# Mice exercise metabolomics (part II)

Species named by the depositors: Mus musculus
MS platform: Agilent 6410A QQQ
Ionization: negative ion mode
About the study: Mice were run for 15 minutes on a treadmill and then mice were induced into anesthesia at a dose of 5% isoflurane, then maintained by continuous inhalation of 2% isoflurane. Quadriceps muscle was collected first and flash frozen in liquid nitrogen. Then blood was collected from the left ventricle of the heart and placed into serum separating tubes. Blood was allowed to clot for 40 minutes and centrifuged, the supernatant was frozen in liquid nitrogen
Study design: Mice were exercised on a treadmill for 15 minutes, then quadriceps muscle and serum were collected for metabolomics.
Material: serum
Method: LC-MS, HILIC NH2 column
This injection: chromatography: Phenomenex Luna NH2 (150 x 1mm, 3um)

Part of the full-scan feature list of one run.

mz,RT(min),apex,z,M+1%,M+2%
162.842,13.18,2.1e3,-,-,-
336.900,13.18,1.3e3,-,-,-
211.932,13.21,1.1e3,-,-,-
168.836,13.23,9.5e2,-,-,-
290.905,13.23,8.2e2,-,-,-
263.057,13.24,7.8e2,-,-,-
268.903,13.26,1.4e3,-,-,-
366.887,13.28,1.0e3,-,-,-
121.031,13.28,9.3e2,-,-,-
209.064,13.29,7.7e2,-,-,-
472.249,13.31,6.7e2,-,-,-
304.064,13.31,6.7e2,-,-,-
312.909,13.33,1.8e3,-,-,-
388.134,13.33,7.2e2,-,-,-
330.926,13.34,9.0e2,-,-,-
347.093,13.34,9.0e2,-,-,-
855.979,13.34,7.7e2,-,-,-
314.912,13.34,7.1e2,-,-,-
159.848,13.36,1.2e3,-,-,-
271.158,13.36,7.9e2,-,-,-
261.058,13.38,2.1e3,-,-,-
287.913,13.38,2.0e3,-,-,-
292.893,13.39,1.6e3,-,-,-
248.047,13.39,1.3e3,-,-,-
289.910,13.39,1.2e3,-,-,-
489.280,13.39,1.1e3,-,-,-
195.035,13.39,9.8e2,-,-,-
132.870,13.39,8.2e2,-,-,-
310.904,13.41,1.4e3,-,-,-
276.054,13.41,8.4e2,-,-,-
312.905,13.43,1.4e3,-,-,-
330.079,13.43,9.1e2,-,-,-
364.890,13.44,1.9e3,-,-,-
136.937,13.44,1.4e3,-,-,-
268.905,13.44,1.4e3,-,-,-
270.903,13.44,8.4e2,-,-,-
270.937,13.44,7.0e2,-,-,-
316.063,13.44,6.6e2,-,-,-
136.893,13.46,1.6e3,-,-,-
214.915,13.46,1.3e3,-,-,-
161.843,13.46,9.7e2,-,-,-
314.904,13.46,7.6e2,-,-,-
209.935,13.48,2.1e3,-,-,-
172.831,13.48,9.2e2,-,-,-
268.902,13.49,1.2e3,-,-,-
257.820,13.49,8.4e2,-,-,-
461.273,13.49,6.8e2,-,-,-
488.277,13.49,6.7e2,-,-,-
501.263,13.51,9.1e2,-,-,-
331.105,13.51,7.7e2,-,-,-
272.887,13.53,9.2e2,-,-,-
195.908,13.54,7.1e2,-,-,-
177.039,13.54,7.0e2,-,-,-
255.823,13.58,9.1e2,-,-,-
663.343,13.58,6.8e2,-,-,-
778.019,13.59,1.8e3,1,29,70
230.986,13.59,8.2e2,-,-,-
408.013,13.61,1.3e3,-,-,-
736.035,13.63,2.2e3,1,27,41
993.654,13.63,2.0e3,2,90,-
598.012,13.63,1.8e3,1,21,35
543.059,13.63,1.3e3,-,-,-
541.262,13.63,7.8e2,-,-,-
880.023,13.64,9.4e2,-,-,-
426.020,13.64,7.8e2,-,-,-
284.268,13.64,7.0e2,-,-,-
619.998,13.66,1.5e3,1,27,44
328.047,13.68,1.5e3,-,-,-
256.240,13.68,7.6e2,-,-,-
235.183,13.71,7.9e2,-,-,-
316.069,13.76,6.6e2,-,-,-
174.956,13.78,1.9e3,-,-,-
248.044,13.78,1.0e3,-,-,-
272.883,13.78,8.8e2,-,-,-
174.830,13.79,6.8e2,-,-,-
212.929,13.81,1.1e3,-,-,-
159.847,13.81,6.9e2,-,-,-
268.906,13.83,1.4e3,-,-,-
170.835,13.83,1.2e3,-,-,-
330.921,13.83,1.0e3,-,-,-
255.825,13.83,8.6e2,-,-,-
263.055,13.83,6.9e2,-,-,-
211.936,13.86,9.0e2,-,-,-
341.032,13.86,8.2e2,-,-,-
461.276,13.86,7.6e2,-,-,-
470.256,13.88,6.9e2,-,-,-
297.823,13.89,7.8e2,-,-,-
132.873,13.89,7.4e2,-,-,-
173.960,13.91,1.2e3,-,-,-
199.171,13.91,7.5e2,-,-,-
327.017,13.93,1.1e3,-,-,-
250.984,13.93,1.0e3,-,-,-
285.102,13.94,8.7e2,-,-,-
684.084,13.96,1.3e3,1,35,-
121.034,13.96,8.1e2,-,-,-
208.071,13.96,6.6e2,-,-,-
199.810,13.98,2.0e3,-,-,-
174.959,13.98,1.8e3,-,-,-
598.011,13.98,9.2e2,-,-,-
488.283,13.98,8.0e2,-,-,-
